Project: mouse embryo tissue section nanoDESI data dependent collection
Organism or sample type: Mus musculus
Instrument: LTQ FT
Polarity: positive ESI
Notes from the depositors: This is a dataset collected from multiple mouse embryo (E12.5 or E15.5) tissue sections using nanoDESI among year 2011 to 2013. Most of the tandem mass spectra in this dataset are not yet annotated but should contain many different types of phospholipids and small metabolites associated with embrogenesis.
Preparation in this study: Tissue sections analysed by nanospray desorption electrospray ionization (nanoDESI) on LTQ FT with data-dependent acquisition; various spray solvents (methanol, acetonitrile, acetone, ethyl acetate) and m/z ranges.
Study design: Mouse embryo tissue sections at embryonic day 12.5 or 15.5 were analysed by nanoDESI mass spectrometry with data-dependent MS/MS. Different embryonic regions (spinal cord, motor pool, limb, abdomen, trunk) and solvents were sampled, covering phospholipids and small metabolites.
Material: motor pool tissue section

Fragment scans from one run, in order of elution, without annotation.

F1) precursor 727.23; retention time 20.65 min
718.766   10.6
717.212   19.7
700.391   45.5
699.334   100.0
695.958   6.9
695.312   10.7
682.099   6.9
673.699   10.7
670.279   10.4
655.304   19.8
654.273   8.9
653.311   34.9
624.039   18.9
623.042   23.3
609.266   16.4
607.560   13.0
603.608   6.4
601.735   5.5
564.394   10.5
563.439   7.6
555.989   7.3
555.199   6.2
527.257   8.6
509.361   8.3
479.868   11.9
442.101   9.2
434.412   11.1
430.335   13.3
423.044   8.7
422.163   9.2
419.253   5.8
402.194   33.1
373.294   20.0
370.305   10.7
319.247   5.9
308.052   8.5

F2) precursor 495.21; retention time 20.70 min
477.369   14.6
476.407   39.1
463.397   34.1
459.991   100.0
449.929   16.1
448.219   27.1
439.354   45.4
438.728   22.6
430.817   22.1
421.217   18.5
411.348   24.4
409.120   62.7
405.153   69.6
397.336   14.8
382.169   6.2
381.312   16.7
371.404   22.7
354.434   80.1
353.224   69.8
281.352   74.2
262.238   55.2
228.951   32.1
194.074   11.2
186.100   7.8

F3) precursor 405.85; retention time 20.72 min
388.308   19.6
387.324   54.9
378.280   44.1
377.129   94.9
375.356   13.5
373.369   11.8
363.231   11.4
362.259   13.8
361.382   37.6
359.393   14.2
349.309   9.7
348.385   30.0
347.188   39.2
346.221   31.7
345.119   17.7
343.286   6.0
342.263   12.0
334.290   8.4
333.265   36.9
331.330   16.9
325.240   6.9
317.354   15.2
315.361   15.4
305.273   16.7
302.980   13.1
301.325   8.1
293.273   100.0
279.227   8.5
267.052   12.5
251.171   10.1
245.031   9.9
241.054   6.6
213.933   23.9
202.995   12.8
183.058   6.6
155.064   9.0

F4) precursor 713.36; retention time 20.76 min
711.702   25.8
696.414   31.5
695.641   67.4
694.678   50.9
693.729   61.6
685.353   23.1
684.581   21.0
683.721   31.2
681.574   22.5
680.432   43.0
679.492   29.1
669.483   43.4
667.699   35.0
666.592   20.9
665.386   24.8
655.475   61.0
654.355   28.0
653.441   85.0
651.542   25.4
641.621   18.8
628.217   29.2
627.009   25.9
571.461   18.7
473.265   20.6
463.172   20.7
441.197   46.0
439.271   20.9
430.278   100.0
429.278   20.0
418.457   20.0
413.470   29.4
283.354   38.6

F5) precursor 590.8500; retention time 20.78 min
581.225   3.3
575.295   3.0
574.352   3.7
573.186   25.4
571.811   10.3
559.514   7.4
558.482   3.5
557.697   7.0
554.214   4.4
547.159   4.7
545.361   12.2
544.230   9.0
543.504   4.7
533.478   5.5
532.280   5.9
531.322   13.5
530.591   4.3
529.504   4.7
522.061   5.2
503.610   4.5
502.795   3.9
501.482   5.4
487.511   3.5
486.355   4.4
485.399   7.3
465.178   3.0
464.296   3.5
462.840   3.1
449.684   4.6
447.414   3.6
433.364   3.8
432.376   4.3
308.273   100.0
307.271   21.6
306.244   13.9
305.152   7.1

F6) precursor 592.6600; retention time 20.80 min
575.251   20.7
574.420   36.7
573.445   49.8
565.205   11.6
563.957   19.0
561.354   15.6
560.360   100.0
559.658   72.4
555.408   10.4
549.403   56.9
548.541   12.8
547.384   21.2
546.292   88.1
545.468   46.5
534.601   18.2
533.359   43.6
532.348   18.7
531.217   37.1
529.171   14.8
519.296   11.9
518.065   98.1
503.216   22.0
501.598   10.3
481.501   12.2
467.352   28.8
466.278   10.0
463.488   11.9
461.519   12.0
455.417   14.5
419.377   10.3
405.291   12.4
354.153   24.6
342.184   24.7
310.797   9.6
307.326   18.3
295.270   9.3

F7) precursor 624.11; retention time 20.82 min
612.683   17.5
607.099   29.1
606.401   27.1
605.521   26.2
604.720   20.5
601.646   14.2
592.216   38.3
591.110   22.9
581.506   12.9
579.372   19.9
578.424   13.8
577.380   22.0
566.402   14.5
565.249   21.0
564.314   14.7
563.379   11.7
561.357   12.8
538.238   21.7
535.512   18.0
511.186   12.6
500.161   14.3
499.169   61.7
491.217   12.7
479.488   18.0
441.368   66.4
430.026   16.2
417.985   11.3
386.325   100.0
385.143   17.7
375.190   15.2
374.082   22.9
352.788   13.1
341.199   33.5
305.183   13.2
261.182   49.2
254.140   12.8

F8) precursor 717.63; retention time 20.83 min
700.430   41.7
699.466   100.0
698.344   79.5
689.477   24.0
686.443   30.6
685.446   75.8
684.360   48.1
683.244   20.9
673.709   34.3
672.479   23.0
671.344   47.8
659.506   46.9
658.579   52.6
657.477   86.4
656.751   40.4
653.348   23.7
643.335   23.5
631.354   24.5
589.666   23.3
576.348   33.8
575.408   50.5
467.264   35.3
435.142   26.1
434.282   25.1
405.341   23.1
309.344   22.0
308.285   26.4

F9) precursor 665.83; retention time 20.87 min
655.781   52.1
653.234   27.7
650.370   22.8
648.435   25.7
647.288   43.1
646.182   47.3
641.502   18.9
637.183   25.1
634.300   19.9
633.072   29.6
628.599   27.3
623.885   19.5
607.370   46.8
606.304   48.0
605.347   100.0
604.603   25.3
593.286   23.3
591.340   30.9
533.244   22.0
524.451   20.5

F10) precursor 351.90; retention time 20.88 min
334.271   14.5
333.195   100.0
322.258   10.7
321.179   30.5
320.266   2.4
319.131   46.0
311.268   4.0
307.266   14.0
306.324   2.4
305.352   22.1
293.181   96.9
291.305   9.9
280.148   2.2
279.247   21.1
278.197   4.2
277.336   2.7
273.229   3.0
265.156   8.3
264.130   2.1
263.208   12.4
261.031   4.7
251.140   4.9
250.228   2.2
249.200   7.7
241.247   3.3
237.230   9.0
235.222   2.7
227.057   3.4
223.159   20.1
220.215   4.8
203.848   3.8
179.161   17.2
167.159   2.6
148.147   3.3
124.856   2.8

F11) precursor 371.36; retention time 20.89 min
353.254   82.5
352.318   15.7
344.365   15.7
331.273   10.1
328.324   37.8
327.132   57.1
326.218   21.8
325.351   22.1
322.047   23.9
314.276   70.5
313.189   16.0
312.376   100.0
306.139   10.7
297.368   25.8
271.272   38.8
262.011   24.0
258.949   41.6
252.271   31.6
250.095   10.3
247.223   10.9
245.950   11.4
242.164   20.6
240.040   19.4
228.281   9.3
226.274   34.2
224.102   20.5
214.145   10.9
206.996   36.2
205.964   30.6
202.158   15.3
190.156   49.4
184.134   16.0
168.894   38.1
166.970   40.4
121.914   28.8
97.003   14.1

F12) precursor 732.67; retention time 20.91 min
719.133   8.4
715.896   7.3
715.210   19.5
714.405   18.1
713.418   27.7
707.020   9.6
703.944   7.9
702.881   10.7
701.691   11.3
699.502   8.7
695.923   8.7
689.257   11.9
688.463   12.5
686.187   10.9
673.515   75.0
672.705   100.0
671.870   47.4
670.787   9.0
658.559   11.8
657.691   30.6
656.962   7.5
655.532   9.6
645.537   10.6
641.344   12.2
613.158   7.0
603.776   11.0
602.586   9.5
600.848   11.4
599.727   24.5
598.100   7.5
588.640   9.2
587.455   7.1
583.883   12.3
549.394   15.4
548.328   11.0
447.336   8.9

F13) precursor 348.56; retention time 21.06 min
331.115   14.1
320.816   100.0
312.100   18.2
269.748   4.0
260.161   3.3
247.141   11.1
232.990   5.4

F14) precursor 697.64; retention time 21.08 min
668.919   5.5
664.997   17.4
650.486   13.2
583.362   7.5
573.823   5.4
564.913   7.8
527.482   17.3
464.377   31.2
415.313   8.5
369.074   100.0
295.197   54.4
281.212   36.5

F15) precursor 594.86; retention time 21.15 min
577.375   100.0
576.405   67.4
575.529   55.1
563.505   51.3
555.998   18.3
552.246   53.4
550.359   23.5
549.445   76.7
547.429   20.4
538.517   24.8
536.294   80.8
535.342   96.3
534.345   20.5
533.722   50.0
522.162   37.3
506.780   42.7
503.495   25.9
471.398   32.5
465.468   21.9
461.195   24.8
441.677   25.8
431.999   39.0
422.980   23.7
419.312   28.1
411.227   37.5
407.152   22.4
403.217   65.0
357.335   33.8
334.102   23.7
307.323   30.7
301.369   19.9
281.033   32.0
270.167   27.6
269.320   21.3
243.185   23.7
184.867   19.7

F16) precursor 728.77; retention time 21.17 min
716.311   8.0
715.274   6.9
712.484   7.5
709.355   13.8
700.109   5.0
699.118   10.7
697.637   3.9
695.479   4.9
692.403   3.7
685.430   4.8
684.386   5.2
682.428   5.1
672.386   3.1
670.288   4.9
669.409   100.0
668.620   25.5
667.339   7.0
659.599   5.6
655.690   4.3
653.450   4.8
641.483   7.3
640.557   3.9
623.343   6.1
611.523   3.2
603.596   6.9
600.520   3.7
596.778   5.3
587.352   3.6
545.531   19.0
544.389   7.0
523.480   5.1

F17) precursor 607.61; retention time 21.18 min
597.826   6.7
597.052   3.0
590.674   4.0
589.380   32.8
588.347   15.8
586.566   3.2
582.550   3.9
577.527   8.9
575.422   8.0
574.427   2.8
571.366   3.9
563.391   8.2
561.874   6.3
560.542   10.3
549.348   14.5
548.312   23.1
547.237   100.0
545.673   4.6
544.510   3.3
534.474   4.8
532.384   6.8
520.351   3.5
519.379   3.4
518.224   4.6
501.431   4.9
432.164   2.7
423.302   4.0
404.419   2.9
394.453   2.8
337.259   6.4
324.161   4.1
322.257   3.1
321.307   5.3

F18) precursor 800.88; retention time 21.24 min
781.422   2.8
768.619   4.0
764.144   4.2
757.459   11.1
754.285   29.9
744.469   12.7
743.283   5.1
742.529   47.6
741.462   100.0
740.419   77.3
735.358   13.4
726.934   14.2
724.473   6.1
709.752   8.4
675.967   9.4
658.657   3.0
650.282   3.1
618.401   10.5
617.477   27.9
616.223   12.8
610.275   3.8
593.110   3.7
578.761   7.7
563.223   8.5
560.592   4.3
531.502   9.1
500.329   9.3
460.339   3.9
434.360   6.4
303.979   5.0

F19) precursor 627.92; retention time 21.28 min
618.510   24.5
615.136   28.8
612.308   24.0
611.454   27.8
610.358   100.0
609.228   96.9
608.515   31.7
601.453   36.8
596.389   38.6
595.268   36.1
585.245   72.4
584.216   26.5
583.247   48.7
582.228   34.9
581.520   44.3
569.425   60.4
568.526   28.2
564.564   25.1
559.161   38.8
505.652   26.1
481.423   24.1
452.328   27.3
389.377   47.4
346.248   43.0
345.262   88.7
344.318   33.3
305.120   32.7

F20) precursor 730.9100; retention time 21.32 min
714.844   21.5
713.650   24.9
712.495   72.2
711.185   18.4
706.181   22.2
701.355   100.0
697.820   26.9
690.506   19.2
684.302   19.0
672.429   92.4
671.347   95.8
669.023   19.6
663.235   40.6
659.118   60.0
656.154   21.0
655.421   30.2
559.369   35.8
553.657   34.3
551.498   51.9
511.038   19.6
491.724   22.1
484.504   26.7

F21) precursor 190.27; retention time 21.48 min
172.989   100.0
172.106   24.9
161.027   8.5
159.948   10.1
146.903   9.9
133.030   4.1
132.108   2.1
127.988   5.2
120.968   4.7

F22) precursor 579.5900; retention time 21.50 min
570.021   4.1
562.386   12.1
561.386   19.3
560.422   21.6
548.519   3.9
547.347   23.3
546.265   20.4
543.442   7.5
537.322   7.2
536.295   12.1
535.248   25.6
534.279   62.1
533.358   10.2
532.165   10.8
521.209   6.5
520.423   7.3
519.412   8.3
517.448   5.5
504.388   6.1
491.484   5.1
489.800   8.8
479.051   4.3
468.181   4.5
467.206   9.2
455.133   23.0
438.441   4.1
437.507   4.0
433.366   4.1
409.335   5.7
351.292   4.4
342.163   43.0
330.162   36.6
301.351   5.2
261.051   100.0
217.224   11.3
205.074   5.0

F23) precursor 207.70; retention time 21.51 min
190.017   17.3
189.193   3.6
180.119   10.8
179.018   91.8
163.096   4.2
162.194   2.4
151.081   17.1
149.163   5.3
148.013   6.9
147.037   5.4
141.032   11.9
139.957   100.0
112.059   9.7
111.096   2.0
97.975   5.8

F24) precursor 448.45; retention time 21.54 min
432.315   11.7
431.494   97.1
430.501   88.5
429.465   56.4
421.106   24.7
420.252   31.0
419.177   53.8
418.370   14.6
415.382   54.2
412.338   39.5
411.325   13.6
405.654   11.7
403.228   34.5
400.231   14.0
395.724   8.9
391.441   30.6
390.694   69.3
389.325   100.0
385.265   18.1
375.444   12.6
374.828   28.7
373.173   29.8
337.401   9.4
336.002   19.7
321.340   39.6
294.125   18.6
287.151   11.2
279.280   20.3
265.247   19.6
261.921   18.3
253.125   11.9
235.126   15.6
234.193   9.0
201.246   9.4
199.084   12.8
169.189   19.3

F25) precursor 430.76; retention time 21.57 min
403.314   21.2
402.167   100.0
358.220   5.5
340.144   4.1
327.022   2.0
326.195   12.5
305.153   7.2

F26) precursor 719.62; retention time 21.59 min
702.375   16.5
701.313   8.5
700.327   10.0
686.359   4.0
677.448   4.7
676.486   5.6
675.494   7.7
674.410   7.4
673.466   3.3
672.353   3.8
662.432   3.2
661.348   56.2
660.393   33.7
659.366   100.0
658.327   5.3
650.629   3.4
647.013   4.3
646.160   5.3
644.941   6.0
644.165   9.7
643.120   3.6
642.140   4.3
633.364   6.4
632.483   3.1
631.360   6.9
621.400   3.6
602.919   3.3
601.827   3.1
595.511   4.1
585.082   3.3
537.364   7.2
536.327   4.5
535.319   13.3
463.367   5.4
437.397   4.2
436.160   5.1

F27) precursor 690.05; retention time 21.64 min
675.967   4.5
674.559   3.5
673.564   8.5
672.679   10.2
671.543   10.8
662.827   6.6
661.408   4.3
658.564   3.7
657.261   4.0
654.488   4.4
645.700   6.7
644.827   4.2
639.823   3.5
632.312   6.7
631.390   57.5
630.395   37.3
629.317   100.0
617.034   3.7
616.376   3.5
613.022   7.5
604.596   5.1
565.379   6.1
558.534   5.0
527.375   5.1
507.651   8.3
506.537   8.9
505.491   10.9
487.046   4.7
433.274   4.3
407.220   6.9
391.322   4.4
374.971   4.0
322.226   3.8
321.269   5.4

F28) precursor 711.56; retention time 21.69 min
702.187   12.9
700.831   15.4
694.707   11.3
693.532   28.3
692.492   57.7
685.345   12.3
684.441   12.8
682.422   18.6
681.544   28.8
680.613   12.6
679.653   25.7
678.685   32.6
674.415   20.0
668.435   13.5
667.333   42.2
665.475   12.6
664.664   14.4
653.458   22.1
652.700   23.6
651.438   100.0
648.571   12.2
638.335   21.0
623.527   28.6
587.526   37.5
586.259   12.4
584.696   12.4
582.317   17.2
571.521   11.1
569.815   12.6
547.239   14.0
541.205   11.6
529.539   13.6
527.371   31.7
444.285   17.6

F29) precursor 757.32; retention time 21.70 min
738.595   2.1
713.448   3.8
698.707   2.8
697.420   100.0
669.362   2.5
633.484   2.1
632.452   2.2
615.671   2.8
573.435   17.0
551.669   2.8

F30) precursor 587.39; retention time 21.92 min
570.565   12.0
569.352   35.3
568.371   34.4
564.819   6.8
560.337   6.5
559.393   7.9
558.289   11.0
557.416   7.9
543.401   20.3
541.364   10.8
540.396   7.8
529.490   15.3
528.307   20.6
527.237   35.7
526.251   9.5
525.159   7.6
514.458   6.2
513.290   6.8
512.526   6.4
497.429   7.9
486.126   10.5
471.411   5.8
463.386   10.7
462.309   7.2
445.469   10.6
356.233   5.4
321.148   10.8
311.293   7.7
305.139   100.0
277.105   6.3

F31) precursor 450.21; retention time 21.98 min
433.444   32.6
432.486   30.4
431.412   33.0
421.033   4.9
419.322   100.0
418.499   7.5
415.313   5.9
407.414   4.3
405.193   31.7
404.151   5.1
403.251   9.0
393.202   22.9
392.177   20.4
391.127   46.9
390.306   4.9
389.348   12.2
387.447   4.4
379.438   6.4
377.190   30.6
376.189   7.2
368.907   4.7
361.357   8.4
346.303   5.1
337.189   21.4
335.299   5.5
334.326   5.1
333.350   5.4
323.212   5.3
320.926   6.8
318.691   7.7
309.693   6.4
309.061   8.2
295.260   6.2
294.107   7.7
293.270   4.4
215.272   4.8

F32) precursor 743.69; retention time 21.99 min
725.404   8.2
724.425   9.9
699.427   9.0
698.594   5.3
685.469   3.3
684.402   25.7
683.381   100.0
671.246   2.5
669.385   2.1
656.181   2.1
655.319   2.3
654.319   2.1
644.620   2.8
619.410   14.7
618.577   18.1
617.931   10.4
601.413   2.2
560.587   5.6
559.444   12.2
485.930   2.0
458.279   2.7
287.080   4.9

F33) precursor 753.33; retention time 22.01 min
735.934   7.3
734.975   39.6
711.511   7.1
710.230   6.3
708.344   5.2
695.376   12.4
694.503   20.9
693.431   24.5
678.434   24.8
667.317   11.1
666.618   6.4
665.535   6.7
660.369   7.7
637.245   6.6
634.743   7.8
633.492   5.7
630.548   5.8
629.587   100.0
628.697   22.3
625.071   5.6
623.176   5.8
598.391   7.7
570.367   18.2
569.255   9.3
538.268   10.3
516.323   5.5
506.941   6.2
496.460   12.3
482.446   9.1
470.212   15.9
468.384   5.9
453.076   5.8
407.376   7.7
385.248   5.1
364.250   10.3
349.296   5.8

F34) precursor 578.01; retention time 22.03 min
561.338   36.0
560.478   28.0
559.479   100.0
558.514   33.0
550.536   15.5
545.611   26.0
544.867   16.2
542.195   25.2
541.157   18.2
534.198   14.7
533.383   39.8
531.565   20.6
521.472   39.1
519.345   57.6
518.413   19.0
517.362   17.1
508.219   17.9
505.343   18.6
504.344   14.5
502.926   23.6
502.124   21.6
501.343   21.1
490.871   22.6
489.351   23.1
485.502   25.6
479.458   16.4
475.200   42.9
461.657   19.7
459.417   19.6
445.123   16.9
435.671   22.0
423.781   23.6
382.141   16.9
368.434   30.8
325.201   23.9
222.176   15.3

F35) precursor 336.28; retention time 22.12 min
322.120   5.4
318.345   50.0
317.295   99.7
308.301   17.3
307.321   18.7
306.131   14.1
305.076   100.0
303.294   14.2
300.288   5.2
294.035   9.4
293.109   15.1
292.142   12.0
291.230   32.2
290.156   22.3
289.151   46.8
279.300   8.2
278.156   19.6
277.206   71.3
276.335   18.9
275.159   10.2
265.256   6.8
263.256   10.0
249.122   5.1
247.246   10.1
237.155   7.9
235.123   11.2
234.255   7.5
231.089   7.3
223.248   7.4
221.149   8.1
207.137   20.0
194.975   10.7
193.214   7.6
181.147   10.4
180.119   20.7
147.991   19.1

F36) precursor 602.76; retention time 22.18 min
585.429   42.5
584.548   77.4
583.468   51.7
575.313   21.5
574.295   78.5
573.413   15.6
571.628   14.8
569.424   10.5
559.347   25.6
558.327   14.0
557.321   36.4
556.328   13.4
544.354   46.6
543.348   100.0
542.533   29.1
541.774   11.1
530.472   22.3
529.421   20.9
528.311   80.0
527.706   11.1
513.442   20.2
512.363   22.7
501.514   10.8
498.274   41.6
487.282   10.9
483.204   10.8
482.195   19.5
477.306   17.4
430.113   12.9
419.284   14.8
417.330   10.4
384.228   17.3
321.061   29.6
319.290   21.5
308.204   14.0
305.283   11.7

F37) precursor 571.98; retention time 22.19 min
570.454   36.0
554.446   52.5
553.541   99.8
552.528   26.0
551.857   9.5
544.479   76.8
543.160   100.0
542.315   20.4
541.379   12.3
539.357   17.6
537.642   12.5
534.670   10.3
531.396   10.2
528.385   16.5
527.387   13.8
526.429   21.2
525.522   41.7
513.348   38.4
512.279   17.8
511.499   30.8
498.316   10.4
486.250   9.6
482.294   10.8
481.518   9.4
480.553   11.5
459.817   10.0
455.010   10.6
453.233   19.0
443.186   14.3
440.002   12.7
435.458   12.2
399.275   12.5
389.240   32.5
321.155   14.2
289.234   20.3
229.017   10.5

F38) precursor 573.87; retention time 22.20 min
571.985   17.7
556.545   67.0
555.526   66.0
554.729   31.4
546.438   11.2
545.330   33.9
541.819   9.6
540.785   18.5
539.499   9.7
531.312   17.3
529.533   26.5
528.474   17.4
527.576   42.4
516.469   13.2
515.339   100.0
514.617   27.8
513.534   50.6
501.222   13.3
499.199   12.5
486.557   13.4
485.035   9.4
483.914   14.2
455.897   12.1
455.128   11.9
444.774   10.2
430.024   13.8
427.184   10.0
421.076   11.7
391.736   9.7
391.121   19.8
389.055   11.7
335.658   12.2
321.220   30.4
305.189   47.6
291.216   31.9
215.214   10.4

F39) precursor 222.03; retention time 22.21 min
204.175   16.7
203.110   7.6
200.963   4.0
195.136   12.2
193.120   20.0
189.065   2.9
179.035   6.7
177.808   3.1
177.052   2.8
176.214   6.5
166.114   5.5
165.041   20.8
162.974   100.0
154.058   2.1
150.076   2.7
149.140   4.7
148.172   2.6
142.993   4.6
140.183   3.8
139.052   2.5
130.141   4.0
122.134   3.5
120.047   3.6
104.930   2.4
97.978   4.2
85.933   3.0

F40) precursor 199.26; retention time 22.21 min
184.035   32.6
181.173   100.0
180.071   62.1
171.162   3.2
168.031   15.3
167.011   56.3
166.073   48.6
164.038   17.8
163.066   50.1
156.206   31.1
154.954   28.9
154.130   43.1
153.095   22.9
151.930   4.5
143.052   8.1
140.131   22.0
138.932   34.3
138.065   42.2
137.084   3.0
135.084   8.8
125.081   46.5
113.060   15.7
111.060   14.2
110.031   36.9
109.108   12.8
106.931   21.5
105.000   13.9
102.012   13.5
99.853   11.2
97.113   22.7
85.064   85.1
84.055   29.1
81.989   10.8
81.040   28.5
68.893   21.2
